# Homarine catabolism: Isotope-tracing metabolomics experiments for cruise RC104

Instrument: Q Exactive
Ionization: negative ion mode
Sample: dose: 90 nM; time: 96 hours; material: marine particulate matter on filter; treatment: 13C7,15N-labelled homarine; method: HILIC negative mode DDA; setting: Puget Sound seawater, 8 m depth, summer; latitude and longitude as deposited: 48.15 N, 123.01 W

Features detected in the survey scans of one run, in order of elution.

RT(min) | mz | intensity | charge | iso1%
3.18 | 128.0340 | 1.6e4 | - | -
3.20 | 133.0494 | 5.4e4 | - | -
3.20 | 89.0230 | 5.1e4 | - | -
3.20 | 167.0008 | 1.7e4 | - | -
3.23 | 196.9097 | 7.3e4 | - | -
3.23 | 265.1189 | 1.6e4 | - | -
3.23 | 127.0751 | 1.3e4 | - | -
3.25 | 71.0125 | 6.4e4 | - | -
3.25 | 247.1181 | 2.3e4 | - | -
3.25 | 206.0460 | 2.2e4 | - | -
3.25 | 212.0253 | 1.6e4 | - | -
3.27 | 214.0807 | 1.1e5 | - | -
3.27 | 135.0286 | 2.2e4 | - | -
3.29 | 92.0240 | 1.1e5 | - | -
3.29 | 132.0554 | 9.2e4 | - | -
3.29 | 120.0554 | 6.8e4 | - | -
3.29 | 111.0550 | 6.1e4 | - | -
3.29 | 105.0444 | 5.3e4 | - | -
3.29 | 110.0346 | 5.3e4 | - | -
3.29 | 136.0504 | 5.2e4 | - | -
3.29 | 124.0503 | 4.8e4 | - | -
3.29 | 163.0613 | 3.4e4 | - | -
3.29 | 68.0128 | 3.3e4 | - | -
3.29 | 96.0553 | 3.2e4 | - | -
3.29 | 159.0666 | 2.6e4 | - | -
3.29 | 96.9104 | 1.8e4 | - | -
3.29 | 107.9219 | 1.7e4 | - | -
3.29 | 94.9124 | 1.6e4 | - | -
3.32 | 133.9905 | 1.0e5 | - | -
3.32 | 61.1150 | 9.0e4 | - | -
3.32 | 211.2785 | 4.3e4 | - | -
3.33 | 61.0166 | 8.8e4 | - | -
3.35 | 212.0942 | 9.1e4 | - | -
3.35 | 141.0002 | 6.9e4 | - | -
3.35 | 88.0390 | 3.6e4 | - | -
3.35 | 117.0180 | 2.9e4 | - | -
3.38 | 161.0080 | 7.8e4 | - | -
3.40 | 202.0750 | 5.6e4 | - | -
3.42 | 61.0008 | 1.1e5 | - | -
3.42 | 132.0554 | 9.9e4 | - | -
3.42 | 61.0167 | 9.0e4 | - | -
3.42 | 157.0505 | 2.8e4 | - | -
3.42 | 203.0553 | 1.5e4 | - | -
3.42 | 272.0182 | 1.5e4 | - | -
3.44 | 61.1150 | 7.9e4 | - | -
3.44 | 145.0508 | 6.2e4 | - | -
3.44 | 211.0602 | 2.6e4 | - | -
3.44 | 279.1346 | 2.1e4 | - | -
3.46 | 92.0240 | 8.0e4 | - | -
3.46 | 111.0550 | 5.7e4 | - | -
3.46 | 65.0132 | 5.4e4 | - | -
3.46 | 105.0444 | 5.2e4 | - | -
3.46 | 68.0128 | 4.6e4 | - | -
3.46 | 124.0503 | 4.2e4 | - | -
3.46 | 122.0347 | 4.0e4 | - | -
3.46 | 107.0237 | 3.4e4 | - | -
3.46 | 73.0281 | 3.2e4 | - | -
3.46 | 114.0183 | 2.6e4 | - | -
3.46 | 159.0659 | 2.5e4 | - | -
3.46 | 108.0554 | 2.5e4 | - | -
3.46 | 93.0080 | 2.0e4 | - | -
3.48 | 194.9049 | 6.4e4 | - | -
3.48 | 341.0839 | 1.5e4 | - | -
3.48 | 119.0602 | 1.5e4 | - | -
3.50 | 215.0552 | 5.0e4 | - | -
3.50 | 105.9346 | 3.6e4 | - | -
3.50 | 61.0255 | 1.9e4 | - | -
3.50 | 61.0033 | 1.5e4 | - | -
3.52 | 61.0007 | 1.1e5 | - | -
3.52 | 189.0759 | 4.3e4 | - | -
3.52 | 98.9655 | 2.5e4 | - | -
3.52 | 147.0651 | 2.4e4 | - | -
3.54 | 117.9273 | 7.8e4 | - | -
3.56 | 136.9902 | 4.1e4 | - | -
3.56 | 202.0746 | 3.3e4 | - | -
3.56 | 211.9116 | 3.2e4 | - | -
3.56 | 134.8934 | 2.8e4 | - | -
3.56 | 199.0604 | 1.4e4 | - | -
3.59 | 61.0166 | 5.3e4 | - | -
3.59 | 227.1031 | 1.7e4 | - | -
3.61 | 99.9244 | 3.5e4 | - | -
3.61 | 145.0131 | 1.8e4 | - | -
3.61 | 211.7863 | 1.6e4 | - | -
3.63 | 150.9211 | 7.7e4 | - | -
3.63 | 136.0504 | 4.8e4 | - | -
3.63 | 133.0507 | 3.9e4 | - | -
3.63 | 131.0351 | 3.5e4 | - | -
3.63 | 96.0554 | 2.4e4 | - | -
3.63 | 147.0666 | 1.8e4 | - | -
3.63 | 146.0713 | 1.6e4 | - | -
3.63 | 94.9850 | 1.4e4 | - | -
3.65 | 132.0554 | 9.3e4 | - | -
3.65 | 138.0377 | 2.6e4 | - | -
3.65 | 186.0776 | 1.9e4 | - | -
3.65 | 134.0711 | 1.6e4 | - | -
3.65 | 128.9406 | 1.4e4 | - | -
3.68 | 148.9232 | 8.8e4 | - | -
3.68 | 212.1307 | 3.5e4 | - | -
3.68 | 186.1126 | 3.2e4 | - | -
3.68 | 244.9053 | 1.9e4 | - | -
